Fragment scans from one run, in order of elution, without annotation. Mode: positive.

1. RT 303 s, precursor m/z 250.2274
Mass	norm. int.
124.085	38
124.092	10
166.132	81
167.114	6
208.181	99
250.229	100

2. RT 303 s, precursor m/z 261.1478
Mass	norm. int.
98.977	100
99.981	19
159.027	16
159.035	8
160.036	8
201.068	27
226.146	19

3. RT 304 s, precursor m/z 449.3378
Mass	norm. int.
59.064	43
449.334	100

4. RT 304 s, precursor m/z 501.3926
Mass	norm. int.
439.346	13
457.353	11
457.372	11
483.353	20
483.393	7
501.385	100

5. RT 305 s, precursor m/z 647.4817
Mass	norm. int.
647.275	3
647.385	19
647.430	16
647.480	100

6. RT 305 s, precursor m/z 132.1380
Mass	norm. int.
58.068	14
74.067	6
86.099	81
90.093	5
114.128	5
115.137	8
132.140	100

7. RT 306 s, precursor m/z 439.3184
Mass	norm. int.
88.115	5
123.115	6
259.241	12
379.295	14
422.273	29
439.322	100

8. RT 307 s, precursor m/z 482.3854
Mass	norm. int.
203.109	11
205.126	4
211.207	7
283.184	5
405.371	13
424.333	100
447.378	8
482.388	38

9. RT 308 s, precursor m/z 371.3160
Mass	norm. int.
59.064	100
88.116	17
120.960	5
354.349	28
371.319	5

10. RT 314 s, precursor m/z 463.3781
Mass	norm. int.
143.084	22
177.090	27
342.019	100
403.364	9
427.361	47
445.373	57
446.116	76

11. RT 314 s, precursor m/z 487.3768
Mass	norm. int.
427.354	34
445.366	100
487.373	63

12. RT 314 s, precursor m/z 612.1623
Mass	norm. int.
207.033	20
223.064	42
266.996	7
281.052	100
297.084	41
299.060	13
355.069	97
371.106	5
595.137	26
612.164	97

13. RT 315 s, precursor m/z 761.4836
Mass	norm. int.
123.093	9
219.176	100
356.076	5
576.505	93
602.519	45
688.373	22
743.528	60
744.504	23
755.483	15

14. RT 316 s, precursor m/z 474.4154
Mass	norm. int.
95.085	6
187.158	11
229.179	46
257.211	55
285.246	69
439.372	100
457.344	17
457.372	20
457.395	17
472.907	9
474.411	13

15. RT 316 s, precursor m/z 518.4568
Mass	norm. int.
88.113	43
167.068	4
431.354	23
518.457	100

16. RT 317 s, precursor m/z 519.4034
Mass	norm. int.
88.114	100
89.118	27
177.091	14
181.077	10
431.348	59
432.357	59
459.385	23
519.409	49

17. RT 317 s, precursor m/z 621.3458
Mass	norm. int.
159.073	6
213.164	5
223.052	24
225.066	5
271.208	16
279.110	17
281.137	11
335.176	23
335.195	6
337.188	18
415.177	37
433.158	17
453.118	42
509.188	100
525.222	10
565.249	83

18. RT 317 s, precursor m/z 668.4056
Mass	norm. int.
159.082	17
163.112	4
175.020	6
215.143	11
253.125	10
309.193	6
511.192	6
539.244	5
539.259	29
595.313	40
595.338	6
623.316	20
623.358	7
651.375	100
668.397	20

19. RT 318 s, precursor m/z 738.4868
Mass	norm. int.
88.112	14
549.490	38
549.512	2
721.559	7
738.491	100

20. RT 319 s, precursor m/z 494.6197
Mass	norm. int.
187.037	19
431.381	12
453.332	100
453.404	4

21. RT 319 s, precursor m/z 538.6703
Mass	norm. int.
59.063	71
165.091	20
401.377	31
429.371	48
430.362	43
443.269	11
455.303	44
455.324	22
461.400	100
462.392	71
462.411	28
493.396	23
497.351	58
506.456	12
521.119	24
538.677	36

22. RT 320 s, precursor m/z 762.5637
Mass	norm. int.
309.280	6
575.505	13
576.512	13
577.505	100
577.534	6
603.512	4
621.533	46
700.253	9
704.476	9
704.534	37
744.490	19

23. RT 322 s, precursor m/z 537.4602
Mass	norm. int.
59.061	10
59.066	31
282.056	100
469.353	86
537.457	31

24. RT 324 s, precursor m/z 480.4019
Mass	norm. int.
139.073	8
177.091	14
307.297	5
399.360	10
403.351	14
427.358	16
435.392	4
445.368	57
463.383	100
480.403	16

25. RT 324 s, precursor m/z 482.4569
Mass	norm. int.
236.240	7
252.265	19
264.267	80
282.273	15
283.170	8
297.155	5
405.375	20
446.429	10
447.387	29
447.428	10
464.450	100
465.379	10
465.401	5

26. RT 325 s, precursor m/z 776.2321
Mass	norm. int.
207.031	3
223.063	5
266.998	6
281.052	18
297.081	5
341.016	15
355.069	44
371.100	37
389.109	3
415.043	4
429.088	20
445.120	20
503.105	12
519.142	6
725.155	2
741.198	16
776.230	100

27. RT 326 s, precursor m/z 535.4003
Mass	norm. int.
88.114	5
111.083	2
139.070	2
153.128	1
165.124	3
179.066	2
181.088	3
193.123	3
207.137	36
217.122	3
235.134	11
253.142	12
307.103	2
363.161	2
398.049	6
440.147	5
518.233	2
535.400	100

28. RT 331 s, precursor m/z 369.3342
Mass	norm. int.
85.068	4
184.168	5
197.132	5
268.169	19
310.179	27
352.126	14
369.333	100

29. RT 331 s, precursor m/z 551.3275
Mass	norm. int.
327.079	29
383.140	31
439.201	80
495.265	49
551.323	100

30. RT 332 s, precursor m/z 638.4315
Mass	norm. int.
88.114	12
279.113	5
335.174	4
509.185	25
565.247	20
621.307	100
638.430	65

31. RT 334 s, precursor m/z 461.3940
Mass	norm. int.
155.065	3
177.092	7
373.301	8
387.350	19
411.361	6
429.370	56
443.390	12
461.397	100

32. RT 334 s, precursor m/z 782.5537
Mass	norm. int.
184.073	12
185.076	3
186.079	2
208.003	1
293.213	1
453.360	2
509.345	1
575.490	1
575.519	1
623.442	1
641.521	1
747.568	2
765.587	1
780.050	1
782.559	100

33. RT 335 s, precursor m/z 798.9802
Mass	norm. int.
227.129	19
245.144	4
263.233	7
453.360	7
467.367	11
483.363	100
489.358	19
507.367	83
575.507	34
605.487	5
745.600	85
763.602	52
763.634	20

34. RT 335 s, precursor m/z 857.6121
Mass	norm. int.
74.099	4
184.069	2
184.080	1
429.379	3
756.547	32
769.512	2
857.609	100

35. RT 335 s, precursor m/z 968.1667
Mass	norm. int.
177.106	1
283.260	8
284.261	2
309.279	12
310.280	1
959.168	3
968.162	100

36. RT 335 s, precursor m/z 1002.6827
Mass	norm. int.
133.081	1
309.278	13
371.238	1
917.499	2
994.163	4
994.204	2
1002.693	100

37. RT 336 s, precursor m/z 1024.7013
Mass	norm. int.
264.268	7
309.277	6
502.506	3
520.507	29
538.517	6
682.560	2
844.612	6
862.620	5
1006.669	31
1016.185	6
1024.694	100

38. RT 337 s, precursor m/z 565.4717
Mass	norm. int.
59.064	27
177.089	6
429.373	31
487.422	5
489.391	100

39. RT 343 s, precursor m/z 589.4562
Mass	norm. int.
59.063	17
427.384	31
529.384	6
572.469	6
589.455	100

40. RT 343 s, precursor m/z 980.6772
Mass	norm. int.
309.278	15
331.167	1
353.310	1
375.208	1
463.254	2
547.336	1
608.484	1
725.533	1
767.580	1
793.649	1
972.158	10
980.679	100

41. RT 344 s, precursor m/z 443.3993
Mass	norm. int.
59.064	44
69.072	2
151.073	2
319.266	5
385.341	47
401.342	4
415.350	3
425.352	5
443.398	100

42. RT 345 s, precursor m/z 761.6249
Mass	norm. int.
184.072	22
575.498	10
576.501	64
703.573	100
761.623	11

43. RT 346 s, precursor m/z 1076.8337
Mass	norm. int.
469.360	18
569.386	10
570.388	15
666.480	27
725.542	40
725.563	100

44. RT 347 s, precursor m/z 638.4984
Mass	norm. int.
335.177	4
365.230	15
453.124	7
509.186	25
565.249	15
621.309	100
621.469	17
638.497	12

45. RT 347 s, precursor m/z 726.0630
Mass	norm. int.
309.273	7
520.503	7
542.493	71
543.494	9
666.484	100
667.486	7
708.499	8
723.255	10

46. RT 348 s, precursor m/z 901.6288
Mass	norm. int.
283.262	2
309.278	5
371.230	1
601.507	3
602.520	1
604.555	1
645.454	1
728.509	3
782.584	3
813.549	1
841.453	1
841.477	2
884.646	3
893.110	4
901.633	100

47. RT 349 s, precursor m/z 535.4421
Mass	norm. int.
59.066	24
149.131	7
261.226	13
363.169	23
370.007	8
440.112	8
440.137	12
444.391	33
445.362	100
503.393	4
503.427	36
517.420	5
535.445	84

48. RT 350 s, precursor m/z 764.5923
Mass	norm. int.
184.073	29
577.521	13
578.527	23
579.525	100
623.502	16
706.540	17

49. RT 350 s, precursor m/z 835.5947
Mass	norm. int.
184.076	2
283.258	3
309.283	2
506.384	2
605.550	30
650.501	3
650.526	1
650.561	2
673.452	2
690.515	3
715.454	2
782.601	2
800.595	2
817.520	1
818.573	3
818.624	1
827.063	3
835.584	100

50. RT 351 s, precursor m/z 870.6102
Mass	norm. int.
309.278	7
309.304	2
467.375	1
491.387	1
501.323	1
521.374	1
537.321	1
545.365	1
575.510	3
591.514	1
726.560	1
781.594	1
783.585	2
817.636	1
835.608	4
852.602	3
862.105	4
870.613	100

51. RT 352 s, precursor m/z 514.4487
Mass	norm. int.
215.162	13
215.172	11
241.177	4
299.259	7
313.274	10
339.287	53
394.023	4
454.226	6
479.410	100
497.420	14
514.442	47

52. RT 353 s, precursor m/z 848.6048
Mass	norm. int.
184.071	8
309.280	34
476.317	10
549.491	26
575.506	31
575.535	11
577.519	11
578.524	7
733.568	16
761.432	12
787.475	11
788.479	100
788.511	13
789.507	10
813.597	13
829.440	13
830.548	7
831.553	7

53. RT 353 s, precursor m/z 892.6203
Mass	norm. int.
266.045	1
309.278	14
389.310	1
467.377	1
601.418	2
615.536	9
627.530	1
728.415	1
764.185	1
779.570	1
786.606	2
807.499	1
832.516	3
839.668	1
846.586	2
861.498	1
884.103	2
892.629	100

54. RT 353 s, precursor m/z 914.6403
Mass	norm. int.
309.282	13
627.530	5
754.515	3
897.603	3
906.139	3
914.647	100

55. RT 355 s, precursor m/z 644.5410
Mass	norm. int.
95.085	4
119.085	3
239.239	6
263.241	3
263.248	3
313.274	65
337.276	50
453.355	4
467.376	42
481.386	60
481.419	3
575.498	55
593.515	3
609.370	10
644.544	100

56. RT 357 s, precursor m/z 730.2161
Mass	norm. int.
184.073	100
185.078	5
544.492	6
571.469	5
668.501	9
670.500	9
705.595	10
727.544	7
727.583	20

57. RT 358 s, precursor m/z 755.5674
Mass	norm. int.
146.984	12
549.483	7
550.493	24
571.470	13
572.472	77
695.462	15
696.464	100

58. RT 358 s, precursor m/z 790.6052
Mass	norm. int.
184.075	16
603.537	5
604.536	9
605.541	37
649.523	11
732.552	100

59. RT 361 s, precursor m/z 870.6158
Mass	norm. int.
184.071	2
199.098	2
309.279	19
539.388	3
573.490	4
757.580	4
782.534	3
782.577	3
783.541	2
783.581	10
810.488	2
810.559	2
835.592	1
852.586	2
853.613	4
862.084	1
862.104	5
870.619	100

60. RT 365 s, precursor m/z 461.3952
Mass	norm. int.
69.074	2
111.115	2
123.081	4
135.081	5
135.114	3
151.077	8
163.080	17
183.103	43
191.068	18
191.076	8
195.100	14
209.086	5
401.351	9
401.379	18
429.373	12
433.367	2
461.400	100

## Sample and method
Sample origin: Homo sapiens
Sample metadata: material: white adipose tissue; treatment: vehicle control (untreated); method: positive ion mode
Project: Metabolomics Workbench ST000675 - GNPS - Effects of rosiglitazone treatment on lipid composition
